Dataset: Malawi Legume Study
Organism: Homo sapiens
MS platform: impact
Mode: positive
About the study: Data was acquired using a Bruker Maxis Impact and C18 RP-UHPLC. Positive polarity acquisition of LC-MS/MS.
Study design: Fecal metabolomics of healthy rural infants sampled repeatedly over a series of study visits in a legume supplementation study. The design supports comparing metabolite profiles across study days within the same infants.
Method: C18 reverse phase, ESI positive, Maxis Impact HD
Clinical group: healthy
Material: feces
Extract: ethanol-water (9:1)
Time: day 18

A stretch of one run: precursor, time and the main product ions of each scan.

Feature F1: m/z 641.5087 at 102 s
m/z,Intensität
183.947,14
268.922,14
274.932,17
319.000,16
331.159,16
425.879,20
455.987,24
512.938,13
542.005,24
562.018,32
582.021,24
601.931,15
602.028,92
603.010,28
617.984,25
619.962,25
639.976,16
641.501,100

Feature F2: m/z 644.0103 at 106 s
m/z,Intensität
218.916,1
243.934,1
292.223,1
332.022,1
393.966,2
455.997,2
457.991,1
521.993,1
542.008,2
569.816,1
582.023,3
602.021,11
603.028,2
622.032,1
641.002,26
641.501,6
642.013,2
644.011,100

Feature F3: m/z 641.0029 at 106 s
m/z,Intensität
113.950,6
182.967,6
188.011,5
204.970,5
243.939,5
248.918,5
314.141,6
352.016,5
379.132,7
475.985,5
540.012,8
542.008,6
602.025,60
603.038,6
617.972,6
622.030,8
637.971,8
641.005,100

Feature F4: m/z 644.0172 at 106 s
m/z,Intensität
232.994,1
363.047,1
375.953,1
468.564,1
518.005,1
521.663,1
562.009,2
582.010,1
602.027,16
603.018,1
622.037,2
630.999,1
640.911,1
641.005,18
641.504,4
641.721,1
642.005,2
644.011,100

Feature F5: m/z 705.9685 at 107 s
m/z,Intensität
142.994,6
212.914,5
240.922,5
309.946,6
363.320,5
373.925,7
394.006,6
399.742,5
473.907,6
538.023,6
551.611,6
563.009,6
582.014,9
584.611,5
602.025,29
623.035,5
644.015,100
645.013,22

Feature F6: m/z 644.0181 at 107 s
m/z,Intensität
268.929,1
328.008,1
455.983,1
487.519,1
518.016,2
542.009,1
579.947,1
582.013,1
583.102,1
602.021,15
603.006,2
630.983,2
638.167,1
638.982,2
641.004,27
641.510,8
641.995,2
644.011,100

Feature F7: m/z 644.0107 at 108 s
m/z,Intensität
145.999,1
182.975,1
230.966,1
353.965,1
457.988,2
468.037,1
518.008,1
521.937,1
562.005,1
582.020,2
597.970,1
602.023,11
603.022,3
641.007,16
641.271,1
641.516,4
642.005,3
644.009,100

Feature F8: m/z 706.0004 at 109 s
m/z,Intensität
305.992,11
338.979,10
398.016,10
400.304,10
467.948,10
520.540,12
524.703,12
554.929,11
582.016,16
602.011,16
613.044,11
622.021,16
622.080,11
643.893,13
644.006,100
645.017,29
646.018,12
665.317,10

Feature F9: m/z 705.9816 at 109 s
m/z,Intensität
191.028,3
250.942,2
336.944,3
394.967,3
397.048,3
403.932,2
408.025,2
448.366,2
556.070,3
582.024,4
602.017,8
609.371,3
622.038,8
644.009,100
645.018,24
646.019,3
678.984,3
705.982,43

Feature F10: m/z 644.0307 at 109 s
m/z,Intensität
316.938,8
332.991,8
493.458,8
539.996,9
562.023,11
567.524,7
573.434,10
582.015,17
582.179,8
588.939,10
602.023,49
617.971,8
637.971,10
640.999,100
641.504,34
641.569,8
641.950,8
641.997,9

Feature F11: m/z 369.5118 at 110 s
m/z,Intensität
88.114,50
111.124,52
138.967,54
147.119,95
177.046,50
185.944,52
203.176,50
229.908,50
247.920,82
280.938,55
293.009,52
313.935,100
338.990,57
339.753,52
341.229,54
349.005,59
359.960,52
360.007,86

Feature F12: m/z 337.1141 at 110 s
m/z,Intensität
127.007,31
130.978,36
132.926,40
133.098,64
166.090,55
181.983,44
224.996,100
227.919,42
235.004,35
254.020,35
263.199,40
270.059,45
286.007,40
286.096,42
312.907,49
313.196,38
317.957,49
331.220,44

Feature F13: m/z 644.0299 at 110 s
m/z,Intensität
197.083,12
230.944,12
275.925,9
309.022,9
407.905,11
417.974,9
435.987,10
457.976,13
518.004,15
520.002,10
582.011,23
583.040,14
602.022,94
603.023,16
639.946,10
641.000,100
641.497,31
642.010,13

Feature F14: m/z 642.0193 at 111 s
m/z,Intensität
191.957,7
246.937,10
247.935,9
271.939,8
290.970,7
343.918,6
518.007,12
538.004,8
539.998,8
562.010,13
582.007,13
601.977,7
602.024,100
603.024,7
637.959,10
639.690,8
640.466,7
642.016,32

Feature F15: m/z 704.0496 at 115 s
m/z,Intensität
83.027,5
210.891,4
269.931,8
288.907,5
295.996,6
358.917,6
393.972,4
398.368,5
457.980,4
476.016,5
534.548,6
602.024,19
617.957,5
622.043,9
623.040,5
644.013,100
645.012,8
685.963,6

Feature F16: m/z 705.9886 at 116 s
m/z,Intensität
182.970,5
188.957,6
191.019,5
330.034,8
398.011,5
399.040,5
415.035,5
497.995,9
533.003,5
602.024,16
603.024,7
622.032,6
638.031,7
641.514,6
643.909,8
644.011,100
645.019,11
665.984,8

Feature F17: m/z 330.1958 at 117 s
m/z,Intensität
86.097,42
110.073,17
149.057,20
151.096,20
156.077,23
169.131,26
183.147,40
206.907,19
209.080,26
211.137,43
215.131,17
225.113,18
225.954,20
237.749,17
253.914,24
274.155,100
294.178,64
330.199,39

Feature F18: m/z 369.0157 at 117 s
m/z,Intensität
114.961,36
119.064,36
129.108,54
138.062,34
179.062,46
191.859,54
229.919,60
256.992,56
288.982,53
301.038,43
307.000,46
326.129,46
331.205,40
339.207,59
339.978,53
348.996,100
349.992,47
359.979,41

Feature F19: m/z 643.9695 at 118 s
m/z,Intensität
202.979,6
239.025,7
320.922,9
382.874,7
393.964,12
454.223,11
540.026,9
562.011,7
582.020,16
602.023,75
603.028,14
603.939,7
637.974,7
638.020,8
641.003,100
641.514,8
641.730,10
642.011,13

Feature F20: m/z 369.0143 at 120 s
m/z,Intensität
76.968,35
115.040,38
149.936,34
164.959,32
245.935,32
247.939,65
251.927,36
268.278,35
283.161,33
305.063,83
330.002,32
337.995,53
340.743,37
348.007,53
349.004,50
352.957,36
357.220,35
358.007,100

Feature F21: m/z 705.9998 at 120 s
m/z,Intensität
133.991,6
158.989,6
270.975,6
332.869,6
391.984,6
415.960,9
422.221,7
451.118,7
517.995,7
539.998,6
590.931,6
602.020,26
603.029,7
622.030,11
641.018,13
644.014,100
645.018,21
679.006,8

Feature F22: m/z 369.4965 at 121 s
m/z,Intensität
136.991,88
154.993,63
175.152,74
204.995,70
229.920,77
245.929,70
247.930,65
248.916,67
266.254,65
288.975,100
290.973,100
326.276,67
342.792,81
348.394,79
349.010,79
357.157,63
359.999,65
360.023,93

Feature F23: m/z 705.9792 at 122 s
m/z,Intensität
209.033,6
317.964,6
334.918,6
338.281,7
341.024,8
397.474,8
449.002,7
522.103,7
562.017,10
566.842,7
602.014,6
619.283,7
622.030,11
641.016,9
644.012,100
645.025,18
664.692,6
705.982,44

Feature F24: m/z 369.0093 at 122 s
m/z,Intensität
121.099,63
150.960,83
165.160,68
207.953,68
212.910,93
233.942,100
245.931,100
275.949,73
294.974,83
299.122,78
309.076,63
332.228,66
338.660,71
338.716,98
339.005,95
348.722,78
348.757,85
355.942,73

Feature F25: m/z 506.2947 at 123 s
m/z,Intensität
98.059,6
126.055,7
155.043,7
167.934,6
215.137,7
216.140,10
252.951,7
312.183,17
339.185,7
359.236,6
388.135,17
403.097,9
409.061,7
418.859,9
433.433,6
436.038,7
481.266,7
506.294,100

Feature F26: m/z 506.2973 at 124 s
m/z,Intensität
126.060,10
156.078,9
203.099,11
215.138,18
216.996,9
261.099,7
312.198,24
313.188,13
400.869,7
400.904,9
409.235,8
410.266,7
424.940,8
431.009,8
435.533,9
477.512,8
481.187,7
506.297,100

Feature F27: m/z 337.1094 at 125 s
m/z,Intensität
113.985,60
151.099,58
153.019,46
158.920,46
161.020,58
167.023,79
207.924,60
227.060,46
248.963,100
252.974,49
318.383,72
319.284,60
331.211,49
335.178,44
335.209,44

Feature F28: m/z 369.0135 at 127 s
m/z,Intensität
182.986,65
221.929,54
227.015,65
239.151,52
247.934,100
257.234,56
269.977,58
276.977,54
277.984,65
285.943,81
286.985,56
295.048,56
311.192,65
313.905,56
318.989,67
340.210,60
340.852,60
347.315,69

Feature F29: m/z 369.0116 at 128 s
m/z,Intensität
136.994,63
193.985,49
198.952,43
245.928,48
252.926,77
307.945,51
311.942,63
313.944,52
326.977,43
328.992,68
329.953,45
331.940,43
339.228,100
341.230,57
345.873,46
350.009,57
357.996,88
359.133,48

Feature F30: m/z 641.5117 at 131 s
m/z,Intensität
245.936,12
252.930,8
254.962,10
271.993,8
353.954,9
435.976,10
504.102,8
518.002,18
521.023,8
538.011,10
540.010,22
541.996,14
582.014,11
602.023,100
603.012,17
622.029,8
637.976,8
641.505,30
